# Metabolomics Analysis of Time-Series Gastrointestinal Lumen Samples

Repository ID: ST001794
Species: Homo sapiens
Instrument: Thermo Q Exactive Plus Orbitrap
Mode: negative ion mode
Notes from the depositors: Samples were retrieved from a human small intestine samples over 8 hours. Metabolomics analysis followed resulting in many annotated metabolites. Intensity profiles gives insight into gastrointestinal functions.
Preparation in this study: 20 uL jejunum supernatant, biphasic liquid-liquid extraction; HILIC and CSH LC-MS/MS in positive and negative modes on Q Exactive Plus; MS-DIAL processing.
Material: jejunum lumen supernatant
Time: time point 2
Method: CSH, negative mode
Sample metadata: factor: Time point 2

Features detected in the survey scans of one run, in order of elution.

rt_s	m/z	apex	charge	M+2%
189	157.0854	5.9e4	-	-
189	212.9263	3.1e5	-	-
189	211.2259	2.4e5	-	-
189	142.9773	1.3e5	-	-
189	284.9893	9.6e4	-	-
190	213.0220	1.3e5	-	-
190	175.9516	1.2e5	-	-
190	215.0812	9.9e4	-	-
190	305.0218	9.8e4	-	-
190	171.1012	9.7e4	-	-
190	291.0064	9.0e4	-	-
190	426.9315	5.6e4	-	-
190	439.2816	2.5e5	-	-
190	470.2663	1.1e5	-	-
190	334.1054	6.4e4	-	-
190	171.1375	1.4e5	-	-
191	256.2351	2.4e5	-	-
191	419.3181	4.1e5	-	-
191	500.3258	3.7e5	-	-
191	135.0342	2.6e5	-	-
191	344.1341	2.2e5	-	-
192	671.5182	3.8e5	-	-
192	311.1675	3.4e5	-	-
192	114.3287	2.5e5	-	-
192	220.0188	1.9e5	-	-
192	421.2975	4.4e5	-	-
192	725.5734	1.7e5	-	-
192	343.2183	1.4e5	-	-
193	383.2419	3.8e5	-	-
193	486.3105	2.7e5	-	-
193	218.0051	8.4e4	-	-
193	729.6237	3.0e5	-	-
193	198.0580	3.0e5	-	-
194	483.3258	1.6e5	-	-
194	482.3309	1.3e5	-	-
195	470.2666	1.3e5	-	-
195	212.0516	2.5e5	-	-
195	212.0992	1.6e5	-	-
195	213.0191	1.5e5	-	-
195	197.0473	1.4e5	-	-
195	212.1023	1.6e5	-	-
195	171.1012	1.1e5	-	-
196	173.9560	3.2e5	-	-
196	445.2198	4.1e5	-	-
196	213.1338	1.4e5	-	-
196	364.8879	1.1e5	-	-
196	300.9109	1.1e5	-	-
196	246.9799	1.1e5	-	-
196	269.2479	9.9e4	-	-
197	155.9453	2.3e5	-	-
197	366.9924	5.8e4	-	-
197	396.9292	1.7e5	-	-
197	172.9607	5.8e4	-	-
197	290.9034	5.7e4	-	-
197	309.2788	1.6e5	-	-
198	310.9010	2.4e5	-	-
198	316.1028	1.1e5	-	-
198	116.0237	1.1e5	-	-
198	297.1517	6.2e4	-	-
198	284.9893	5.7e4	-	-
199	142.0394	5.8e4	-	-
199	194.9047	5.5e4	-	-
199	209.9331	1.3e5	-	-
199	146.0231	6.0e4	-	-
200	212.0508	2.0e5	-	-
200	409.2433	1.7e5	-	-
200	114.9346	1.1e5	-	-
200	212.0432	1.0e5	-	-
200	287.9102	1.3e5	-	-
200	142.9773	1.0e5	-	-
201	213.0886	1.6e5	-	-
201	297.9964	1.6e5	-	-
201	236.9703	1.2e5	-	-
201	353.0867	6.2e4	-	-
201	336.9629	1.0e5	-	-
202	212.0514	2.5e5	-	-
202	292.9448	1.4e5	-	-
202	226.0534	6.0e4	-	-
202	276.9905	5.5e4	-	-
202	269.2477	5.9e4	-	-
203	154.9422	6.1e4	-	-
203	469.2103	1.1e5	-	-
203	209.0032	9.9e4	-	-
203	447.2167	1.6e5	-	-
203	508.3476	5.8e4	-	-
204	242.9842	1.1e5	-	-
204	215.0806	8.4e4	-	-
204	298.1287	1.2e5	-	-
204	420.3218	6.3e4	-	-
205	212.0446	1.7e5	-	-
205	141.0123	9.7e4	-	-
205	297.1519	5.9e4	-	-
205	394.2615	1.7e5	-	-
205	374.8931	1.3e5	-	-
205	212.1062	1.1e5	-	-
205	216.0758	9.7e4	-	-
205	288.9076	3.6e5	-	-
205	233.9229	2.3e5	-	-
205	218.0052	9.1e4	-	-
206	353.0865	5.5e4	-	-
206	209.9332	1.5e5	-	-
206	270.8974	6.2e4	-	-
206	290.9036	6.0e4	-	-
206	129.0905	5.5e4	-	-
207	213.0889	1.7e5	-	-
207	148.1116	1.5e5	-	-
207	311.2945	1.0e5	-	-
207	496.8878	5.5e4	-	-
207	211.2260	2.3e5	-	-
208	135.0341	2.3e5	-	-
208	414.8858	1.4e5	-	-
208	143.0235	9.3e4	-	-
208	116.9708	1.8e5	-	-
209	215.0808	9.3e4	-	-
209	449.3108	3.2e5	-	-
209	297.2787	2.4e5	-	-
209	396.9294	1.7e5	-	-
209	213.1323	1.5e5	-	-
209	344.1341	1.0e5	-	-
209	157.0854	8.6e4	-	-
209	492.3610	1.3e5	-	-
210	212.0993	1.8e5	-	-
210	426.9318	6.2e4	-	-
210	405.3026	6.1e4	-	-
210	336.9085	1.1e5	-	-
210	212.0460	2.2e5	-	-
211	213.0214	1.5e5	-	-
211	215.0811	1.2e5	-	-
211	400.8701	9.8e4	-	-
211	116.9708	2.1e5	-	-
211	474.8522	5.5e4	-	-
211	332.2693	1.4e5	-	-
211	226.0896	1.2e5	-	-
211	370.8675	1.1e5	-	-
211	336.9629	5.7e4	-	-
211	353.0867	5.6e4	-	-
212	118.9679	1.0e5	-	-
212	218.0052	6.2e4	-	-
213	292.8903	2.7e5	-	-
213	694.4652	2.3e5	1	-
213	297.9963	1.7e5	-	-
213	212.0481	1.8e5	-	-
213	447.2165	1.4e5	-	-
213	215.0810	9.6e4	-	-
213	156.9795	5.9e4	-	-
214	240.9444	1.1e5	-	-
214	139.0054	4.2e5	-	-
214	434.3368	1.2e5	-	-
214	236.9155	5.5e4	-	-
214	397.3306	1.5e5	-	-
214	141.0121	7.1e4	-	-
214	270.8973	5.8e4	-	-
215	393.2829	1.9e5	-	-
215	175.9516	1.2e5	-	-
216	135.0342	2.7e5	-	-
216	212.1060	1.2e5	-	-
216	199.1692	1.1e5	-	-
216	230.0478	1.1e5	-	-
216	446.2219	1.2e5	-	-
216	284.9893	9.2e4	-	-
217	138.0180	6.0e4	-	-
217	146.9643	5.6e4	-	-
218	129.0904	5.7e4	-	-
218	648.3683	5.6e4	-	-
219	137.0259	1.8e5	-	-
219	146.0232	1.2e5	-	-
219	215.0810	1.1e5	-	-
219	230.0478	6.1e4	-	-
219	339.3255	3.0e5	1	-
220	212.9262	3.0e5	-	-
220	211.2258	2.5e5	-	-
220	268.9002	1.3e5	-	-
220	115.9190	6.3e4	-	-
221	213.0218	1.4e5	-	-
223	135.0342	2.7e5	-	-
223	215.0809	9.2e4	-	-
223	400.8698	9.0e4	-	-
223	119.0234	5.8e4	-	-
224	396.3467	2.6e5	-	-
224	482.3314	1.7e5	-	-
224	394.2612	1.3e5	-	-
224	227.2005	1.1e5	-	-
224	316.1030	9.6e4	-	-
224	439.2819	2.2e5	1	52
224	372.3026	1.2e5	-	-
224	215.0810	1.0e5	-	-
224	230.0478	5.7e4	-	-
224	129.0904	5.4e4	-	-
225	246.9799	1.2e5	-	-
225	496.8883	5.7e4	-	-
225	214.0647	1.2e5	-	-
225	334.1054	1.0e5	-	-
226	211.0659	8.8e4	-	-
226	289.9071	5.5e4	-	-
226	393.2956	1.9e5	-	-
226	137.0259	1.8e5	-	-
226	407.2816	1.0e5	-	-
227	135.0342	2.4e5	-	-
227	369.2515	6.0e4	-	-
227	262.0200	2.2e5	-	-
